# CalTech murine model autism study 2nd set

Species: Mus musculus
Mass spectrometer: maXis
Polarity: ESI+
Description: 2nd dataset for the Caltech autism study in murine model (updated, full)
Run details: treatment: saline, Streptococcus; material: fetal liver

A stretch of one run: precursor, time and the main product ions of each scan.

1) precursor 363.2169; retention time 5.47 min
mz = np.array([85.029, 123.080, 144.073, 147.083, 206.973, 226.032, 251.044, 290.992, 299.208, 303.101, 309.189, 321.888, 345.204, 363.219])
rel_int = np.array([9, 10, 9, 11, 10, 10, 12, 10, 12, 12, 12, 9, 14, 100])

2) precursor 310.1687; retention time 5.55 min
mz = np.array([95.085, 120.011, 138.022, 139.031, 190.977, 198.008, 198.044, 199.047, 231.996, 234.152, 239.050, 257.011, 270.948, 310.170])
rel_int = np.array([11, 16, 63, 10, 7, 9, 46, 10, 9, 7, 26, 8, 8, 100])

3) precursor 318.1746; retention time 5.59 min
mz = np.array([78.020, 97.018, 117.066, 132.011, 149.043, 163.053, 179.089, 197.102, 214.180, 240.137, 271.072, 272.169, 316.262, 318.172])
rel_int = np.array([9, 11, 12, 9, 8, 8, 12, 13, 12, 15, 9, 9, 8, 100])

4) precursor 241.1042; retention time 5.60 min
mz = np.array([79.052, 121.015, 149.009, 173.056, 192.137, 194.011, 198.951, 200.202, 208.163, 213.046, 213.072, 220.027, 241.104])
rel_int = np.array([7, 11, 14, 7, 11, 12, 20, 13, 9, 10, 8, 13, 100])

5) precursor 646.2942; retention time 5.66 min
mz = np.array([159.116, 500.213, 518.211, 536.237, 537.243, 554.247, 554.314, 555.250, 556.250, 572.251, 573.247, 574.265, 625.709, 644.009])
rel_int = np.array([3, 8, 5, 10, 2, 100, 3, 32, 6, 9, 5, 2, 2, 3])

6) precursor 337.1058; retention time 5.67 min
mz = np.array([174.993, 179.100, 181.100, 185.098, 197.039, 202.177, 236.035, 263.035, 272.052, 291.237, 298.897, 304.815, 318.806, 337.106])
rel_int = np.array([5, 5, 7, 6, 6, 5, 6, 6, 5, 6, 6, 7, 7, 100])

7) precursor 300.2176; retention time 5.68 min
mz = np.array([128.072, 129.079, 131.087, 135.082, 142.085, 188.090, 192.973, 211.047, 235.021, 249.011, 254.208, 260.949, 282.215, 300.220])
rel_int = np.array([95, 11, 11, 9, 26, 36, 10, 9, 8, 10, 25, 9, 8, 100])

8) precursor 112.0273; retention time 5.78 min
mz = np.array([75.009, 84.014, 88.021, 93.019, 97.028, 99.020, 100.940, 102.026, 107.013, 108.025, 112.029])
rel_int = np.array([15, 8, 7, 86, 15, 50, 6, 5, 9, 7, 100])

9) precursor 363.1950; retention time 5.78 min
mz = np.array([105.001, 113.135, 130.036, 148.040, 150.037, 203.018, 216.033, 217.127, 234.044, 251.064, 260.172, 320.821, 346.166, 363.197])
rel_int = np.array([12, 16, 13, 16, 7, 7, 15, 9, 13, 9, 18, 7, 14, 100])

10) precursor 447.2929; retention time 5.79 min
mz = np.array([116.020, 220.937, 270.970, 279.287, 306.993, 327.094, 350.013, 372.999, 390.904, 395.144, 410.110, 437.156, 445.220, 447.293])
rel_int = np.array([4, 4, 8, 5, 4, 5, 5, 5, 4, 5, 5, 4, 5, 100])

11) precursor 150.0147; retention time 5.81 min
mz = np.array([88.081, 105.037, 120.026, 122.011, 128.019, 128.985, 131.925, 132.002, 145.013, 146.028, 150.012])
rel_int = np.array([20, 9, 20, 16, 49, 16, 25, 22, 25, 19, 100])

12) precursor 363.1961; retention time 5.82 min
mz = np.array([104.999, 111.115, 116.015, 144.014, 148.046, 216.034, 217.126, 220.183, 234.047, 235.050, 242.119, 260.173, 346.175, 363.195])
rel_int = np.array([9, 4, 5, 13, 4, 20, 9, 4, 39, 3, 3, 3, 20, 100])

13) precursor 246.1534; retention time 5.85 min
mz = np.array([83.084, 104.999, 120.012, 142.161, 143.159, 149.134, 166.005, 183.015, 183.120, 200.145, 229.126, 230.135, 239.278, 246.154])
rel_int = np.array([2, 1, 2, 8, 2, 1, 1, 1, 1, 3, 11, 3, 1, 100])

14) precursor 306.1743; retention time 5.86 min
mz = np.array([76.020, 105.000, 111.115, 133.088, 148.052, 177.023, 179.018, 194.051, 217.127, 218.134, 234.954, 265.033, 291.261, 306.171])
rel_int = np.array([9, 55, 34, 13, 9, 38, 12, 15, 43, 18, 9, 13, 15, 100])

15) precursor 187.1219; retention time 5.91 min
mz = np.array([100.988, 155.045, 158.835, 159.185, 162.986, 165.074, 169.010, 169.029, 181.124, 183.001, 187.122])
rel_int = np.array([7, 8, 6, 4, 6, 7, 5, 8, 9, 11, 100])

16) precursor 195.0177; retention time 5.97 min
mz = np.array([110.058, 118.984, 130.041, 135.047, 135.072, 154.034, 158.044, 169.045, 170.020, 170.972, 171.018, 172.988, 193.025])
rel_int = np.array([66, 27, 52, 100, 89, 41, 70, 55, 61, 64, 55, 80, 77])

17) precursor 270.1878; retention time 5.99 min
mz = np.array([164.990, 176.147, 177.007, 197.021, 197.141, 206.028, 209.114, 223.064, 225.013, 238.984, 246.994, 253.206, 260.081, 270.190])
rel_int = np.array([14, 100, 15, 11, 9, 11, 9, 13, 16, 12, 11, 9, 12, 24])

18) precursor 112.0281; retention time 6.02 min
mz = np.array([74.997, 79.020, 88.001, 88.024, 90.013, 93.021, 97.029, 99.021, 109.017, 112.029])
rel_int = np.array([12, 11, 9, 14, 8, 23, 12, 32, 9, 100])

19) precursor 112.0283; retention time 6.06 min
mz = np.array([84.017, 88.023, 93.020, 99.018, 112.028])
rel_int = np.array([9, 19, 20, 6, 100])

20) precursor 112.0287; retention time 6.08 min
mz = np.array([84.016, 93.022, 99.019, 106.027, 112.029])
rel_int = np.array([13, 12, 19, 7, 100])

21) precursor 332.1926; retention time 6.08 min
mz = np.array([94.070, 131.981, 137.103, 149.061, 155.106, 182.885, 193.155, 198.082, 235.087, 250.112, 269.056, 311.063, 330.060, 332.188])
rel_int = np.array([9, 8, 11, 22, 8, 8, 10, 12, 7, 10, 7, 11, 7, 100])

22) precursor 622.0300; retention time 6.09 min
mz = np.array([186.964, 245.935, 249.996, 289.950, 331.952, 362.882, 373.970, 401.236, 475.992, 477.987, 526.508, 540.013, 558.011, 622.028])
rel_int = np.array([2, 4, 3, 3, 5, 3, 3, 3, 3, 4, 3, 12, 6, 100])

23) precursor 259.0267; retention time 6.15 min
mz = np.array([131.001, 132.006, 159.963, 167.024, 184.996, 196.962, 201.986, 203.000, 203.113, 205.043, 211.959, 223.052, 256.053, 259.027])
rel_int = np.array([20, 11, 14, 26, 14, 12, 12, 12, 12, 20, 11, 100, 11, 46])

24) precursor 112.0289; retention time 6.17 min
mz = np.array([77.018, 84.018, 90.008, 93.021, 97.029, 98.023, 99.021, 100.034, 102.026, 106.012, 112.029])
rel_int = np.array([10, 10, 7, 22, 16, 10, 10, 12, 9, 10, 100])

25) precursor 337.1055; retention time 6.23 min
mz = np.array([159.110, 183.139, 199.098, 212.941, 212.977, 240.069, 263.004, 274.004, 279.163, 289.000, 312.042, 317.976, 335.166, 337.106])
rel_int = np.array([6, 8, 10, 10, 7, 11, 13, 8, 6, 6, 6, 6, 8, 100])

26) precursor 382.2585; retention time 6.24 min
mz = np.array([196.942, 232.052, 232.123, 240.185, 250.023, 261.007, 262.302, 268.056, 275.946, 281.140, 282.079, 308.798, 359.210, 382.262])
rel_int = np.array([7, 7, 21, 6, 8, 8, 7, 7, 7, 8, 8, 6, 9, 100])

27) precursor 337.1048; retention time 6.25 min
mz = np.array([149.016, 150.070, 157.105, 184.116, 184.943, 213.960, 261.030, 263.003, 283.147, 294.867, 299.997, 335.225, 335.251, 337.103])
rel_int = np.array([6, 7, 8, 6, 7, 8, 6, 15, 7, 6, 12, 15, 7, 100])

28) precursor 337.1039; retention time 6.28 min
mz = np.array([110.067, 131.085, 135.103, 153.096, 153.125, 196.006, 242.914, 259.046, 262.931, 265.078, 280.066, 300.187, 317.271, 337.108])
rel_int = np.array([6, 6, 8, 8, 6, 5, 6, 6, 5, 10, 8, 7, 11, 100])

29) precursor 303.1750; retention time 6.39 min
mz = np.array([113.065, 130.051, 140.002, 142.161, 183.121, 186.037, 195.019, 200.149, 201.174, 209.029, 247.098, 249.012, 256.997, 303.174])
rel_int = np.array([12, 9, 10, 11, 15, 9, 8, 37, 13, 12, 11, 9, 12, 100])

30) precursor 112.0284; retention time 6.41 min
mz = np.array([88.022, 90.014, 93.023, 102.025, 112.029])
rel_int = np.array([10, 19, 25, 13, 100])

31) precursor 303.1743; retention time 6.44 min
mz = np.array([113.059, 142.155, 157.011, 183.116, 198.130, 200.148, 250.038, 261.106, 268.030, 281.091, 286.145, 287.155, 301.212, 303.174])
rel_int = np.array([27, 20, 10, 8, 8, 64, 8, 9, 8, 8, 18, 10, 8, 100])

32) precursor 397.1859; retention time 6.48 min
mz = np.array([195.904, 230.873, 244.011, 250.009, 252.960, 275.944, 286.013, 287.021, 292.019, 322.999, 338.109, 341.058, 359.200, 397.183])
rel_int = np.array([5, 5, 5, 5, 5, 4, 4, 4, 4, 4, 6, 5, 8, 100])

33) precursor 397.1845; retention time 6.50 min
mz = np.array([112.991, 128.057, 161.139, 200.911, 208.967, 257.998, 259.172, 260.980, 262.135, 303.996, 321.077, 337.106, 361.018, 397.185])
rel_int = np.array([7, 6, 7, 6, 6, 10, 9, 7, 7, 10, 7, 13, 6, 100])

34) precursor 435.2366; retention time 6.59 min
mz = np.array([149.057, 185.013, 188.014, 286.875, 322.249, 330.006, 352.151, 381.153, 399.209, 406.940, 421.731, 423.656, 433.230, 435.233])
rel_int = np.array([8, 6, 5, 7, 5, 5, 17, 5, 5, 6, 5, 6, 6, 100])

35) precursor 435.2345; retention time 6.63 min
mz = np.array([191.025, 200.961, 228.126, 231.936, 282.140, 290.004, 312.981, 322.101, 331.937, 358.213, 387.253, 407.045, 407.333, 435.238])
rel_int = np.array([15, 16, 17, 14, 14, 15, 16, 14, 14, 15, 19, 14, 14, 100])

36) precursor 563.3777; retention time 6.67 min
mz = np.array([140.070, 185.013, 221.007, 222.970, 295.934, 299.998, 301.989, 357.909, 403.024, 413.371, 456.887, 515.238, 561.373, 563.375])
rel_int = np.array([4, 3, 4, 4, 4, 3, 3, 3, 3, 4, 4, 3, 4, 100])

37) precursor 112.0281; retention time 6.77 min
mz = np.array([75.047, 84.015, 87.003, 88.023, 89.005, 90.018, 93.021, 97.029, 99.025, 100.029, 112.030])
rel_int = np.array([12, 13, 11, 12, 15, 11, 51, 12, 15, 16, 100])

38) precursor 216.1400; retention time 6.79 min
mz = np.array([126.045, 133.930, 158.926, 168.950, 177.013, 184.052, 188.108, 192.971, 192.997, 193.021, 195.011, 195.114, 201.112, 216.142])
rel_int = np.array([12, 6, 6, 7, 8, 9, 6, 7, 12, 12, 28, 12, 9, 100])

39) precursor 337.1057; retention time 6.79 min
mz = np.array([105.052, 125.022, 180.935, 195.003, 215.023, 231.985, 240.068, 255.164, 261.960, 269.993, 281.015, 335.005, 335.221, 337.105])
rel_int = np.array([8, 7, 9, 8, 6, 7, 7, 9, 6, 11, 8, 7, 8, 100])

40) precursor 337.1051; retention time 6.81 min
mz = np.array([111.080, 113.082, 174.001, 177.007, 198.983, 259.984, 260.980, 262.917, 271.084, 278.933, 285.047, 314.940, 317.212, 337.106])
rel_int = np.array([10, 9, 7, 7, 8, 8, 10, 15, 7, 8, 8, 9, 9, 100])

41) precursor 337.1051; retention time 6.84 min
mz = np.array([125.830, 175.986, 186.123, 186.990, 221.044, 223.009, 272.127, 276.079, 288.037, 304.028, 306.956, 307.000, 335.187, 337.104])
rel_int = np.array([8, 11, 10, 11, 8, 9, 9, 10, 11, 10, 12, 11, 22, 100])

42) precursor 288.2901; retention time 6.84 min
mz = np.array([76.036, 142.029, 149.016, 174.943, 197.004, 202.990, 210.133, 214.021, 223.058, 251.873, 261.091, 268.267, 274.993, 288.292])
rel_int = np.array([10, 10, 9, 9, 10, 10, 10, 14, 12, 11, 11, 10, 10, 100])

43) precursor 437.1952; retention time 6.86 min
mz = np.array([143.096, 149.020, 210.243, 227.018, 300.958, 345.965, 353.930, 366.010, 379.036, 379.150, 379.174, 427.688, 435.238, 437.191])
rel_int = np.array([5, 4, 4, 4, 4, 4, 5, 4, 5, 4, 8, 6, 20, 100])

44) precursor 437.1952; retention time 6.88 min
mz = np.array([234.921, 263.009, 305.010, 309.888, 326.172, 355.220, 359.209, 367.200, 379.176, 386.085, 388.995, 389.096, 435.242, 437.197])
rel_int = np.array([9, 7, 6, 7, 7, 6, 6, 8, 9, 6, 7, 8, 23, 100])

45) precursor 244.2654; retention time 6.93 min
mz = np.array([85.098, 116.052, 142.999, 149.006, 173.060, 175.067, 179.177, 187.039, 191.022, 197.113, 197.805, 198.088, 223.012, 244.265])
rel_int = np.array([7, 4, 10, 8, 5, 6, 5, 8, 10, 6, 9, 7, 6, 100])

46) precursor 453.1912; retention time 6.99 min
mz = np.array([162.025, 238.992, 282.276, 306.055, 314.042, 333.031, 335.099, 338.979, 393.680, 403.032, 407.189, 448.883, 451.158, 453.185])
rel_int = np.array([5, 5, 5, 5, 5, 5, 5, 5, 8, 5, 11, 6, 5, 100])

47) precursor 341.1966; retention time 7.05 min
mz = np.array([101.062, 147.083, 149.060, 163.114, 200.983, 267.043, 267.073, 267.122, 268.124, 284.059, 285.135, 286.135, 323.188, 339.258])
rel_int = np.array([15, 18, 44, 65, 10, 8, 8, 100, 14, 8, 90, 24, 43, 13])

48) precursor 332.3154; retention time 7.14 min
mz = np.array([81.069, 102.092, 106.038, 149.059, 158.993, 189.038, 221.033, 222.035, 226.255, 244.267, 270.280, 271.280, 329.154, 332.312])
rel_int = np.array([11, 12, 11, 35, 13, 14, 14, 13, 11, 11, 23, 25, 12, 100])

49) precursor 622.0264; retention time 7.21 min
mz = np.array([245.938, 247.924, 282.278, 288.936, 294.284, 331.949, 351.958, 352.933, 396.312, 426.324, 437.193, 477.996, 540.011, 622.030])
rel_int = np.array([3, 2, 4, 4, 3, 4, 3, 3, 3, 3, 4, 3, 11, 100])

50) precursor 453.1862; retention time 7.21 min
mz = np.array([133.062, 161.129, 219.170, 292.906, 316.047, 319.127, 332.113, 341.032, 360.246, 380.935, 410.173, 430.012, 451.251, 453.185])
rel_int = np.array([8, 10, 7, 7, 7, 8, 12, 8, 8, 9, 8, 7, 8, 100])

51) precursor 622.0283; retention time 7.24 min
mz = np.array([247.934, 282.287, 309.946, 393.967, 415.972, 426.324, 427.323, 476.001, 477.988, 540.009, 558.034, 619.409, 620.419, 622.028])
rel_int = np.array([4, 5, 3, 6, 3, 8, 3, 4, 3, 11, 4, 9, 4, 100])

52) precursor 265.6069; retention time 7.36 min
mz = np.array([120.086, 135.079, 156.042, 169.055, 178.060, 181.070, 214.867, 214.981, 227.089, 236.087, 244.078, 245.094, 254.102, 257.098])
rel_int = np.array([10, 26, 18, 52, 29, 10, 10, 11, 31, 70, 12, 100, 87, 10])

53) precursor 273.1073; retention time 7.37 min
mz = np.array([119.085, 126.027, 131.003, 135.082, 139.036, 149.013, 167.022, 178.058, 206.071, 209.037, 221.035, 236.090, 245.094, 273.110])
rel_int = np.array([41, 22, 21, 35, 56, 22, 24, 34, 100, 17, 18, 45, 30, 35])

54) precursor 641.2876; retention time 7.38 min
mz = np.array([124.992, 233.078, 300.112, 391.112, 434.188, 434.691, 435.188, 435.692, 437.199, 438.204, 500.166, 511.123, 551.131, 638.274])
rel_int = np.array([10, 25, 38, 8, 100, 41, 10, 8, 26, 18, 8, 12, 9, 9])

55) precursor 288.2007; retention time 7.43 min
mz = np.array([88.039, 95.089, 119.081, 135.078, 153.033, 161.002, 184.209, 216.176, 239.006, 242.199, 257.960, 258.048, 281.223, 288.201])
rel_int = np.array([9, 8, 9, 10, 9, 10, 15, 9, 10, 19, 9, 10, 12, 100])

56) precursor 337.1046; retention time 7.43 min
mz = np.array([126.025, 169.018, 184.986, 213.040, 228.016, 288.890, 289.064, 289.224, 294.241, 295.046, 312.996, 313.060, 319.227, 337.104])
rel_int = np.array([7, 8, 6, 10, 6, 6, 7, 7, 6, 12, 10, 8, 10, 100])

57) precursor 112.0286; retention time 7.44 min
mz = np.array([79.014, 90.015, 93.019, 97.009, 97.028, 99.023, 100.027, 112.030])
rel_int = np.array([8, 8, 9, 9, 36, 13, 9, 100])

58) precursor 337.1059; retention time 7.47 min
mz = np.array([112.993, 133.064, 140.039, 151.101, 167.008, 207.017, 243.011, 249.101, 251.999, 263.004, 284.059, 298.104, 308.115, 337.107])
rel_int = np.array([8, 10, 10, 9, 12, 8, 10, 8, 15, 8, 12, 8, 11, 100])

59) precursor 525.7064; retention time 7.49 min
mz = np.array([127.037, 206.100, 214.963, 233.995, 239.997, 325.040, 444.685, 486.162, 496.688, 503.188, 516.703, 517.207, 521.196, 525.703])
rel_int = np.array([11, 17, 8, 8, 8, 10, 11, 9, 8, 13, 19, 19, 8, 100])

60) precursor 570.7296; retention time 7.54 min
mz = np.array([140.069, 188.091, 219.018, 239.995, 311.256, 312.249, 313.274, 449.200, 480.702, 489.705, 490.203, 561.726, 562.719, 570.735])
rel_int = np.array([17, 17, 16, 14, 16, 16, 15, 21, 21, 56, 18, 27, 15, 100])

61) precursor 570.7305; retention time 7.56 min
mz = np.array([127.041, 172.953, 188.092, 261.029, 311.257, 313.273, 441.092, 449.199, 481.197, 490.215, 534.254, 561.720, 562.220, 570.728])
rel_int = np.array([31, 28, 33, 25, 54, 38, 25, 30, 33, 28, 47, 27, 42, 100])

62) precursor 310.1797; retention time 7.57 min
mz = np.array([77.048, 125.102, 155.184, 161.024, 180.043, 188.929, 191.142, 231.009, 242.202, 245.039, 268.015, 281.094, 308.188, 310.178])
rel_int = np.array([12, 10, 8, 9, 12, 11, 10, 8, 10, 11, 14, 8, 10, 100])

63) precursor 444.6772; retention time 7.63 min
mz = np.array([172.953, 203.086, 228.983, 252.999, 258.002, 309.137, 346.152, 346.661, 350.992, 368.194, 401.287, 435.676, 436.177, 444.676])
rel_int = np.array([25, 14, 11, 17, 17, 15, 20, 14, 14, 12, 13, 17, 15, 100])

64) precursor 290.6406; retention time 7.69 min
mz = np.array([105.071, 162.045, 162.950, 169.058, 175.072, 184.071, 192.938, 198.968, 205.059, 206.973, 207.174, 244.956, 245.042, 255.132])
rel_int = np.array([37, 37, 34, 66, 43, 100, 37, 70, 37, 61, 51, 37, 33, 46])

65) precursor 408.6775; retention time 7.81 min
mz = np.array([152.072, 172.091, 188.096, 239.998, 265.944, 314.042, 326.028, 327.112, 339.923, 345.305, 396.260, 399.664, 402.173, 408.678])
rel_int = np.array([12, 11, 19, 18, 11, 19, 20, 13, 13, 11, 13, 14, 14, 100])

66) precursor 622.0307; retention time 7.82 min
mz = np.array([184.073, 185.947, 208.922, 245.941, 247.938, 329.967, 361.278, 393.976, 415.965, 439.230, 558.021, 619.280, 620.296, 622.031])
rel_int = np.array([3, 3, 3, 3, 4, 3, 14, 3, 3, 4, 8, 4, 3, 100])

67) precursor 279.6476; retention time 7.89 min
mz = np.array([88.040, 95.083, 118.915, 170.053, 172.960, 180.955, 184.076, 187.936, 197.085, 198.976, 214.041, 216.976, 240.098, 250.113])
rel_int = np.array([17, 23, 25, 16, 18, 14, 46, 14, 17, 13, 16, 13, 100, 18])

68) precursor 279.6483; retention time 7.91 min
mz = np.array([97.064, 104.107, 125.003, 131.003, 136.930, 154.942, 177.023, 181.029, 184.076, 195.011, 198.968, 219.071, 240.099, 261.199])
rel_int = np.array([35, 49, 62, 29, 52, 33, 26, 72, 77, 26, 57, 25, 100, 26])

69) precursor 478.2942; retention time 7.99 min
mz = np.array([118.087, 121.099, 176.019, 184.079, 216.065, 306.278, 337.278, 338.276, 339.294, 417.232, 432.096, 460.288, 476.326, 478.298])
rel_int = np.array([7, 7, 6, 6, 7, 8, 60, 15, 6, 6, 6, 24, 6, 100])

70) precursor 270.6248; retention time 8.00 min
mz = np.array([115.047, 154.941, 159.117, 159.984, 163.147, 177.010, 190.964, 195.017, 197.982, 201.050, 210.941, 228.981, 229.969, 251.190])
rel_int = np.array([22, 40, 24, 30, 38, 27, 21, 22, 31, 38, 23, 100, 26, 31])

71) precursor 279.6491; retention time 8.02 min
mz = np.array([104.107, 112.993, 118.922, 125.001, 136.932, 163.014, 167.021, 167.045, 184.075, 190.967, 198.970, 210.970, 216.976, 228.978])
rel_int = np.array([22, 13, 19, 28, 16, 13, 11, 13, 100, 14, 18, 12, 19, 16])

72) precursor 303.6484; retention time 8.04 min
mz = np.array([86.006, 104.109, 112.987, 118.922, 136.009, 169.029, 172.958, 184.076, 198.224, 198.969, 221.089, 240.099, 265.110, 285.182])
rel_int = np.array([7, 29, 8, 8, 7, 7, 11, 100, 13, 15, 8, 30, 8, 10])

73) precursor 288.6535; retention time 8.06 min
mz = np.array([81.072, 104.108, 133.103, 154.940, 180.958, 184.070, 211.007, 223.132, 233.076, 237.986, 240.097, 252.133, 256.003, 287.034])
rel_int = np.array([43, 100, 42, 44, 36, 58, 26, 28, 51, 31, 58, 28, 31, 29])

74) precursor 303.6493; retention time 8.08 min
mz = np.array([86.096, 104.109, 118.922, 136.065, 154.937, 180.954, 184.074, 237.059, 240.085, 241.102, 243.964, 256.212, 267.131, 295.151])
rel_int = np.array([25, 28, 32, 24, 36, 29, 100, 25, 21, 25, 21, 27, 25, 35])

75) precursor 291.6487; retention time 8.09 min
mz = np.array([79.057, 104.106, 108.957, 133.099, 139.030, 162.814, 162.956, 163.115, 198.967, 228.983, 240.014, 253.109, 257.003, 263.102])
rel_int = np.array([53, 51, 55, 53, 67, 53, 57, 65, 94, 100, 55, 65, 71, 57])

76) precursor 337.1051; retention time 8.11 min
mz = np.array([138.916, 162.025, 184.074, 216.975, 245.070, 289.029, 292.153, 301.149, 307.087, 315.134, 317.132, 322.210, 326.078, 337.107])
rel_int = np.array([6, 9, 17, 6, 7, 6, 8, 8, 7, 7, 6, 6, 6, 100])

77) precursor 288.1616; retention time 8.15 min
mz = np.array([86.096, 135.118, 150.034, 164.989, 166.067, 180.959, 184.076, 191.179, 198.968, 227.195, 239.805, 240.101, 266.916, 276.869])
rel_int = np.array([24, 18, 32, 20, 27, 35, 100, 26, 32, 20, 19, 84, 22, 25])

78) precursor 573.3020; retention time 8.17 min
mz = np.array([106.047, 125.002, 184.074, 313.274, 314.276, 335.078, 393.241, 537.279, 555.298, 556.296, 570.282, 570.353, 571.275, 573.302])
rel_int = np.array([5, 4, 17, 100, 19, 4, 7, 4, 23, 6, 4, 10, 4, 5])

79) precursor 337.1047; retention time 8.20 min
mz = np.array([137.061, 151.099, 190.980, 223.140, 239.026, 241.015, 267.825, 293.142, 293.178, 313.672, 328.963, 335.215, 335.291, 337.106])
rel_int = np.array([6, 6, 8, 8, 6, 7, 8, 8, 6, 6, 6, 9, 8, 100])

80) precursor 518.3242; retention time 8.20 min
mz = np.array([86.097, 87.103, 92.016, 140.065, 146.984, 184.074, 258.113, 313.277, 387.650, 414.763, 433.230, 459.252, 515.808, 518.328])
rel_int = np.array([11, 8, 8, 9, 34, 88, 10, 34, 8, 11, 18, 12, 9, 100])

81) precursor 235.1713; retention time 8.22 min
mz = np.array([83.086, 161.058, 177.110, 179.108, 180.108, 190.121, 191.014, 193.040, 194.001, 219.034, 231.953, 235.169])
rel_int = np.array([4, 8, 4, 7, 10, 4, 12, 6, 7, 5, 4, 100])

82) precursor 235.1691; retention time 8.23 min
mz = np.array([105.036, 139.113, 151.920, 153.999, 160.102, 163.152, 174.014, 179.106, 181.161, 195.017, 220.123, 235.172])
rel_int = np.array([10, 12, 9, 9, 11, 15, 12, 51, 11, 10, 9, 100])

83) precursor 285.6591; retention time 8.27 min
mz = np.array([81.068, 124.986, 139.033, 142.981, 162.945, 172.955, 184.077, 201.113, 216.988, 267.825, 267.865, 267.892, 277.156, 277.746])
rel_int = np.array([18, 16, 16, 21, 26, 28, 44, 19, 20, 17, 18, 15, 100, 18])

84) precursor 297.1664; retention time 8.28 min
mz = np.array([95.086, 131.001, 136.927, 137.127, 184.080, 206.052, 239.236, 255.006, 256.004, 276.144, 277.156, 285.138, 286.163, 294.151])
rel_int = np.array([38, 44, 39, 56, 100, 39, 41, 47, 68, 59, 77, 56, 45, 54])

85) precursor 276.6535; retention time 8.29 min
mz = np.array([86.096, 97.103, 109.066, 139.030, 156.977, 161.096, 162.951, 180.959, 198.085, 228.979, 247.206, 254.014, 255.010, 268.313])
rel_int = np.array([79, 66, 55, 57, 57, 62, 100, 55, 62, 96, 62, 68, 57, 70])

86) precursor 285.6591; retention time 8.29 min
mz = np.array([104.014, 139.033, 148.117, 149.016, 167.015, 184.073, 187.147, 225.211, 255.004, 270.073, 276.816, 276.852, 277.158, 284.024])
rel_int = np.array([39, 30, 37, 29, 33, 83, 34, 26, 28, 30, 34, 28, 100, 37])

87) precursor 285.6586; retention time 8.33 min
mz = np.array([104.104, 118.915, 136.938, 148.037, 148.113, 150.011, 180.791, 184.076, 236.982, 254.033, 276.844, 276.993, 277.152, 282.936])
rel_int = np.array([23, 30, 33, 25, 59, 23, 28, 100, 29, 24, 24, 33, 63, 26])

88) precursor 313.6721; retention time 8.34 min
mz = np.array([149.066, 158.036, 162.951, 180.956, 184.075, 212.240, 216.981, 240.106, 268.152, 276.851, 277.152, 286.159, 295.172, 313.671])
rel_int = np.array([28, 30, 33, 25, 88, 25, 22, 29, 23, 26, 65, 59, 24, 100])

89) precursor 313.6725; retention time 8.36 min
mz = np.array([86.094, 97.102, 131.002, 139.037, 149.058, 164.911, 215.059, 228.979, 277.149, 283.883, 286.165, 293.108, 297.161, 313.673])
rel_int = np.array([11, 9, 12, 10, 29, 9, 8, 9, 15, 10, 27, 10, 9, 100])

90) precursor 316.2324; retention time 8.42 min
mz = np.array([101.041, 123.114, 149.055, 160.988, 167.028, 212.237, 254.069, 277.166, 289.015, 299.209, 308.985, 310.879, 314.173, 316.231])
rel_int = np.array([10, 7, 11, 10, 8, 19, 10, 9, 8, 9, 9, 7, 11, 100])

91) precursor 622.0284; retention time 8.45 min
mz = np.array([170.084, 184.075, 265.016, 287.939, 363.292, 393.982, 441.239, 466.711, 540.007, 558.025, 577.779, 619.362, 620.376, 622.029])
rel_int = np.array([3, 4, 4, 4, 3, 4, 3, 3, 9, 3, 3, 16, 4, 100])
